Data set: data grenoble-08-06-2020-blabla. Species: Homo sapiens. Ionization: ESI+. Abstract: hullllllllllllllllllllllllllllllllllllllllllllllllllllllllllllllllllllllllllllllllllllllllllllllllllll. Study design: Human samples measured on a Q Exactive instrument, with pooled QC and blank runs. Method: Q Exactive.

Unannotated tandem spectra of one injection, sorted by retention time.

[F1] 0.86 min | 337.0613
62.982 <3>; 72.081 <1>; 98.919 <1>; 132.003 <11>; 138.053 <3>; 146.019 <4>; 160.034 <1>; 164.030 <2>; 175.045 <4>; 178.009 <3>; 189.061 <1>; 203.076 <7>; 204.024 <13>; 217.056 <2>; 219.027 <1>; 221.087 <2>; 233.050 <3>; 235.066 <1>; 247.066 <2>; 261.045 <2>; 279.056 <9>; 337.061 <100>

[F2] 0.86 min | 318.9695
80.948 <91>; 82.945 <3>; 138.906 <26>; 203.052 <100>

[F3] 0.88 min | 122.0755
61.040 <100>; 62.037 <45>; 62.044 <61>

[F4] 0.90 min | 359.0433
62.982 <10>; 132.003 <9>; 134.019 <2>; 138.052 <2>; 146.019 <3>; 160.035 <2>; 171.995 <1>; 175.045 <1>; 178.008 <1>; 189.061 <1>; 199.990 <10>; 204.024 <7>; 226.006 <2>; 243.032 <2>; 255.032 <5>; 257.048 <4>; 269.048 <25>; 283.028 <1>; 287.059 <4>; 301.038 <8>; 315.053 <2>; 359.043 <100>

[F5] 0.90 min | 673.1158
62.982 <7>; 132.003 <8>; 138.053 <3>; 146.019 <3>; 175.045 <2>; 182.042 <2>; 199.990 <13>; 203.076 <3>; 204.024 <9>; 217.056 <2>; 221.087 <2>; 233.050 <2>; 247.065 <2>; 255.032 <6>; 269.048 <3>; 279.056 <6>; 315.079 <32>; 323.020 <4>; 337.062 <54>; 359.043 <3>; 381.025 <37>; 673.115 <100>

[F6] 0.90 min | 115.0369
70.066 <100>

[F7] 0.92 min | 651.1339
62.982 <6>; 132.003 <4>; 138.053 <2>; 146.019 <2>; 182.042 <3>; 199.990 <6>; 204.024 <4>; 255.032 <3>; 257.053 <2>; 257.074 <2>; 269.048 <17>; 287.058 <6>; 301.038 <5>; 315.080 <83>; 359.043 <54>; 651.133 <100>

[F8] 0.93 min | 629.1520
132.003 <8>; 138.053 <3>; 146.019 <3>; 175.045 <3>; 178.008 <2>; 203.076 <6>; 204.024 <10>; 217.056 <2>; 233.051 <3>; 247.066 <3>; 279.056 <7>; 315.079 <13>; 337.061 <100>; 629.151 <58>

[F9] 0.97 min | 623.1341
56.966 <17>; 67.083 <2>; 72.960 <2>; 125.107 <3>; 130.017 <2>; 142.017 <3>; 144.033 <2>; 164.023 <3>; 197.059 <2>; 199.075 <6>; 201.055 <2>; 217.086 <3>; 225.055 <14>; 231.065 <2>; 243.065 <21>; 261.075 <5>; 269.044 <9>; 287.055 <36>; 305.065 <19>; 331.047 <42>; 349.054 <2>; 623.134 <100>

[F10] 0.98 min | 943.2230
62.983 <3>; 132.003 <2>; 182.042 <2>; 199.991 <5>; 204.024 <4>; 255.032 <3>; 269.048 <16>; 287.058 <3>; 301.038 <4>; 315.080 <73>; 359.043 <55>; 651.133 <100>; 943.219 <4>

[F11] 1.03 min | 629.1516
132.003 <9>; 138.053 <3>; 146.019 <4>; 175.045 <4>; 178.008 <3>; 203.076 <6>; 204.024 <12>; 217.056 <2>; 233.051 <3>; 247.067 <3>; 279.056 <8>; 315.079 <13>; 337.061 <100>; 629.151 <56>

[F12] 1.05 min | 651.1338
62.982 <6>; 132.003 <4>; 146.019 <2>; 160.060 <3>; 182.042 <4>; 199.990 <7>; 204.024 <4>; 255.033 <4>; 257.048 <3>; 257.074 <2>; 269.048 <18>; 287.059 <5>; 293.098 <3>; 301.038 <5>; 315.079 <85>; 359.043 <54>; 651.133 <100>

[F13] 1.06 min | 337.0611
62.983 <3>; 77.969 <1>; 132.003 <12>; 138.053 <4>; 146.019 <5>; 160.034 <1>; 164.029 <1>; 175.045 <4>; 178.009 <4>; 182.042 <1>; 189.061 <1>; 203.077 <7>; 204.024 <14>; 217.056 <2>; 221.051 <1>; 221.087 <2>; 233.051 <3>; 235.067 <1>; 247.066 <2>; 261.045 <2>; 279.056 <9>; 337.061 <100>

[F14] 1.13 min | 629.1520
132.003 <7>; 138.053 <3>; 146.018 <3>; 175.045 <3>; 178.008 <2>; 203.077 <5>; 204.024 <11>; 217.056 <2>; 221.086 <2>; 233.051 <2>; 247.066 <3>; 279.056 <7>; 315.079 <15>; 337.061 <100>; 629.151 <59>

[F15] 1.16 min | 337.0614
62.983 <3>; 72.081 <1>; 103.985 <1>; 132.003 <11>; 134.019 <1>; 138.052 <3>; 146.019 <5>; 160.034 <1>; 164.029 <2>; 175.045 <4>; 178.009 <4>; 189.060 <1>; 203.077 <5>; 204.024 <13>; 217.056 <2>; 221.051 <1>; 221.087 <2>; 233.050 <3>; 247.066 <2>; 261.046 <1>; 279.056 <9>; 337.061 <100>

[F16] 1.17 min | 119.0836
55.055 <5>; 56.058 <13>; 72.081 <29>; 73.085 <100>

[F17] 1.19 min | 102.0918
84.081 <34>; 85.029 <3>; 85.089 <58>; 102.092 <100>

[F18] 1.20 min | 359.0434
57.071 <1>; 62.982 <11>; 132.003 <9>; 134.019 <2>; 138.052 <2>; 146.019 <4>; 160.035 <1>; 162.050 <2>; 189.061 <1>; 199.991 <9>; 204.024 <7>; 226.006 <1>; 243.033 <2>; 255.033 <4>; 257.048 <4>; 269.048 <24>; 287.058 <4>; 301.038 <8>; 315.052 <2>; 323.022 <1>; 341.304 <2>; 359.043 <100>

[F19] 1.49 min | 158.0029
78.998 <11>; 97.008 <42>; 106.992 <25>; 125.003 <100>

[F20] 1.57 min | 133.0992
69.071 <4>; 70.074 <12>; 86.097 <23>; 87.100 <100>

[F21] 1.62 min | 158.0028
55.935 <2>; 78.998 <11>; 84.045 <2>; 97.008 <40>; 106.992 <24>; 112.076 <3>; 112.112 <7>; 125.003 <100>

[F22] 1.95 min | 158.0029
55.935 <5>; 70.066 <2>; 78.998 <10>; 84.045 <2>; 97.008 <41>; 98.060 <3>; 106.992 <24>; 111.969 <3>; 112.076 <4>; 112.112 <6>; 125.003 <100>; 128.951 <3>; 129.979 <2>; 146.961 <2>; 153.955 <2>

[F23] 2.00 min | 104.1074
58.066 <54>; 60.082 <20>; 86.061 <2>; 104.107 <100>

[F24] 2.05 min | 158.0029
55.935 <4>; 78.998 <10>; 84.045 <2>; 97.008 <39>; 106.992 <24>; 111.969 <3>; 112.076 <3>; 112.112 <4>; 125.003 <100>; 129.979 <2>; 146.961 <3>

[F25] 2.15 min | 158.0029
55.935 <5>; 78.998 <9>; 84.045 <3>; 97.008 <40>; 106.992 <23>; 111.969 <3>; 112.076 <3>; 112.112 <3>; 125.003 <100>; 128.951 <2>; 146.961 <3>

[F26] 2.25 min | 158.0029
53.039 <2>; 55.935 <5>; 70.942 <2>; 78.998 <11>; 84.045 <3>; 97.008 <43>; 106.992 <27>; 111.968 <4>; 112.076 <4>; 112.112 <3>; 125.003 <100>; 128.951 <3>; 146.961 <3>; 153.956 <3>

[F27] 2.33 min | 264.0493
57.070 <5>; 67.055 <11>; 81.070 <14>; 95.086 <14>; 96.089 <5>; 109.101 <7>; 116.993 <4>; 123.117 <5>; 149.846 <4>; 167.983 <7>; 246.229 <8>; 264.049 <100>

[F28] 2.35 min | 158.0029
55.935 <5>; 70.942 <2>; 78.998 <10>; 84.045 <3>; 97.008 <42>; 106.992 <23>; 111.969 <4>; 112.076 <4>; 112.112 <3>; 125.003 <100>; 128.951 <3>; 129.979 <2>; 146.961 <3>; 153.956 <2>

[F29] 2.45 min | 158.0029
55.935 <7>; 60.045 <2>; 70.066 <2>; 70.943 <3>; 78.998 <10>; 84.045 <4>; 97.008 <39>; 106.992 <24>; 111.968 <3>; 112.076 <4>; 112.112 <4>; 125.003 <100>; 128.951 <4>; 129.979 <3>; 146.961 <4>; 153.956 <3>

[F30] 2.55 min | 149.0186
69.034 <11>; 70.983 <10>; 73.990 <12>; 81.071 <12>; 84.960 <16>; 91.058 <14>; 93.070 <35>; 107.086 <24>; 121.028 <16>; 121.065 <11>; 139.029 <25>; 145.155 <10>; 149.019 <100>
